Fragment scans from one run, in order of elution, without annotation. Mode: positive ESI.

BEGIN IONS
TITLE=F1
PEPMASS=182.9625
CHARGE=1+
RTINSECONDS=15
53.9266 78
58.0658 126
65.9458 103
115.1400 106
116.9883 126
134.9991 724
136.0002 166
153.0095 457
158.9725 835
162.9940 999
176.9829 639
END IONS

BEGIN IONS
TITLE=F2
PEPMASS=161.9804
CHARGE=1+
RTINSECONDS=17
58.0657 15
60.0812 37
72.0447 23
84.0446 47
84.0810 16
85.0287 21
87.0443 23
98.0602 37
98.0965 20
102.0550 39
102.0916 26
103.0242 29
103.0391 40
116.0711 15
119.0192 17
126.0915 15
133.0348 105
134.0360 16
137.9982 19
138.9644 85
143.0193 19
144.0658 25
144.0769 20
144.1020 22
151.0453 31
156.9750 999
157.9755 61
161.9794 35
END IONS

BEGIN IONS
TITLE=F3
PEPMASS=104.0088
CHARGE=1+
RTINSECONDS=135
56.9654 15
58.0657 46
60.9870 128
62.9295 11
78.9973 219
84.9599 60
97.0078 999
99.0035 80
END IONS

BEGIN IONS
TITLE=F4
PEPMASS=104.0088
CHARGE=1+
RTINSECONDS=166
56.9652 14
58.0657 48
60.9870 148
62.9294 16
78.9973 265
79.0546 10
84.9600 43
97.0078 999
99.0035 89
104.0090 15
END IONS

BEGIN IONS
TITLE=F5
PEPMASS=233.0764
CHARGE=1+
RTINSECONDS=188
84.9599 85
107.0856 56
107.9845 55
111.8608 63
159.1166 70
215.0671 145
223.0908 66
233.0766 999
END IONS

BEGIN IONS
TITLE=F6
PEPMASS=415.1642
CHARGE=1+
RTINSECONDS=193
171.0328 20
189.0440 17
209.0493 39
227.0593 356
228.0637 10
245.0701 999
246.0736 36
263.0806 434
264.0841 24
268.0870 15
415.1648 251
END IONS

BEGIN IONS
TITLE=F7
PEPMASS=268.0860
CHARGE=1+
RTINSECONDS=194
66.9231 20
72.9375 18
107.0492 72
145.0647 27
147.0443 24
171.0330 79
182.0051 19
189.0424 23
209.0481 91
219.8742 19
221.0966 28
227.0593 529
228.0634 37
245.0700 999
246.0730 65
249.0904 28
263.0811 348
END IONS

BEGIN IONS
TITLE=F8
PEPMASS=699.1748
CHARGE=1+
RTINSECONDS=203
102.9148 29
137.9151 26
231.0333 68
249.0438 86
250.9036 28
299.0954 61
309.7130 28
325.0751 360
343.0855 481
344.0867 36
369.0656 999
370.0680 103
387.0763 932
388.0813 89
410.0956 50
516.0058 33
END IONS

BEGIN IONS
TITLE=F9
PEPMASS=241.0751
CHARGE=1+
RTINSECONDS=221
56.9653 58
75.9732 26
91.1253 29
147.0439 92
185.0486 222
197.0483 70
199.0755 74
203.0602 159
211.0640 76
213.0911 40
215.0948 36
223.0624 189
241.0745 999
END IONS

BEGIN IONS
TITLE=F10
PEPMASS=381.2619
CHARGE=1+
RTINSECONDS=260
59.0450 37
65.8906 44
209.0794 57
381.2645 999
END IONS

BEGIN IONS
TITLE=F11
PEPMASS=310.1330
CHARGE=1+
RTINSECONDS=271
69.0703 27
81.0702 41
83.0857 27
95.0860 27
107.0854 36
123.1164 47
125.0957 33
149.8808 20
213.0804 71
231.0913 42
239.0961 92
251.0955 84
269.1062 513
270.1117 26
287.1171 999
288.1205 80
293.2848 23
305.1279 764
306.1312 23
END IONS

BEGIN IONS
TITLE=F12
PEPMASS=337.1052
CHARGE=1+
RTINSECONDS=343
64.0690 49
64.9778 84
89.0942 55
90.0305 51
96.8632 49
107.8482 61
111.0287 45
120.1571 62
122.8628 54
213.8187 55
337.1047 999
END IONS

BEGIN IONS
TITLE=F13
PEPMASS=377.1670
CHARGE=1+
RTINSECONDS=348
56.9653 185
126.8300 76
152.9531 91
170.9636 257
188.9745 137
281.1799 155
295.1946 443
296.1994 91
299.1898 621
313.2059 127
317.2002 142
359.1580 148
377.1678 999
END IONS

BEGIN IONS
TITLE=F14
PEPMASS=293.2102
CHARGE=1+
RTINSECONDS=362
55.0243 45
107.0856 91
173.7934 51
186.1075 55
259.1613 59
275.2022 94
293.2101 999
END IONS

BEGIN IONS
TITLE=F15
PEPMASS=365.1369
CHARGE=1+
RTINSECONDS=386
58.0719 76
70.0658 71
121.0424 79
148.0416 112
193.0858 89
279.0901 93
347.2582 264
365.1363 999
END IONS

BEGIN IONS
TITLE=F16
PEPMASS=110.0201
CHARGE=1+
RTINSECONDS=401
67.0547 61
67.9353 15
68.9431 11
72.9376 30
77.9990 145
79.0546 19
81.0701 45
86.0065 37
87.0042 999
88.0044 48
90.9479 27
96.0094 74
97.0098 23
100.0242 13
105.0036 18
END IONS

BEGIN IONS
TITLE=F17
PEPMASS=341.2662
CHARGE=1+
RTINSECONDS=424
65.9430 60
123.0417 77
188.9818 58
212.0376 67
283.8338 55
341.2669 999
END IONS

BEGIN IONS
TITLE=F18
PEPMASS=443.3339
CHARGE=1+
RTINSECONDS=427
65.8837 59
82.0304 52
83.0227 49
88.0486 51
119.0398 51
123.0417 118
189.0140 56
288.7731 64
310.1393 68
443.3351 999
END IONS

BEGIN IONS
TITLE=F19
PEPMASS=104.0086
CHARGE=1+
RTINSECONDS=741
58.0657 11
60.9870 117
62.9296 28
78.9973 232
80.9930 13
84.9597 24
97.0078 999
99.0034 76
104.0088 12
END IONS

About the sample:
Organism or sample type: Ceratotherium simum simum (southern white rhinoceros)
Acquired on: Q Exactive
Extract: methanol-water (1:1)
Sex: female
Setting: zoo
Material: feces
Health: healthy
Latitude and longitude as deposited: 32.88 N, 117.23 W
Method: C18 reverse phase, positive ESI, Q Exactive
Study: SD Zoo - Rhino fecal samples 2019
